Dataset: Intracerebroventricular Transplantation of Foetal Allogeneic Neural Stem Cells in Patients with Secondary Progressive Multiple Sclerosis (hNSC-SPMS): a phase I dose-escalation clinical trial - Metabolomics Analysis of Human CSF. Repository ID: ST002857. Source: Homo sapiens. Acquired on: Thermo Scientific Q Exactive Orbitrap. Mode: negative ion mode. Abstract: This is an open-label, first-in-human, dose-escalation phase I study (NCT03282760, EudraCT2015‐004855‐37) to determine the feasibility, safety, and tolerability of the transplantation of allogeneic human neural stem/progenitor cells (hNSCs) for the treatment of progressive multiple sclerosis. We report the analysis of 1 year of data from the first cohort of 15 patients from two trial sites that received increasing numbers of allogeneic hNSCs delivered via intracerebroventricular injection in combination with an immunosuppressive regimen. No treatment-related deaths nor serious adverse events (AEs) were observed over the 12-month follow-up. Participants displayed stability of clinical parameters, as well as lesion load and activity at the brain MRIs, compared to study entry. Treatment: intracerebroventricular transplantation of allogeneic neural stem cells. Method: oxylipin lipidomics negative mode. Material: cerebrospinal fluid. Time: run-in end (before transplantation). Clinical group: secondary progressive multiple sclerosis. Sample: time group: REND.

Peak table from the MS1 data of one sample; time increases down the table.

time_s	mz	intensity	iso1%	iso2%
289	192.9805	1.2e5	-	-
289	240.6684	1.2e5	-	-
289	284.0851	1.2e5	-	-
289	147.0291	1.2e5	-	-
289	158.9775	9.9e4	-	-
289	165.8167	7.6e4	-	-
290	282.9948	2.3e5	-	-
290	226.0069	2.1e5	-	-
290	242.0384	2.0e5	-	-
290	553.1466	1.3e5	-	-
290	225.7573	1.1e5	-	-
290	267.0540	1.0e5	-	-
290	223.6762	2.5e5	-	-
290	221.0486	2.3e5	-	-
290	347.0113	2.1e5	-	-
290	706.0547	1.1e5	-	-
290	271.0127	2.7e5	-	-
290	240.4474	2.4e5	-	-
290	241.4470	2.2e5	-	-
291	377.0387	2.2e5	-	-
291	421.0479	1.3e5	-	-
291	187.0970	8.4e4	-	-
291	117.9274	7.5e4	-	-
291	420.0513	2.3e5	-	-
291	357.0139	2.2e5	-	-
291	115.0388	7.9e4	-	-
291	195.0148	4.7e4	-	-
292	106.0397	9.8e4	-	-
292	659.0276	9.7e4	-	-
292	447.3325	7.6e4	-	-
292	615.0746	7.4e4	-	-
292	120.0555	7.2e4	-	-
292	659.0820	7.2e4	-	-
292	155.0816	6.7e4	-	-
292	257.1755	6.5e4	-	-
292	143.0452	5.3e4	-	-
292	316.0746	5.3e4	-	-
292	141.0657	4.2e4	-	-
292	315.0580	2.4e5	-	-
292	387.0974	2.0e5	-	-
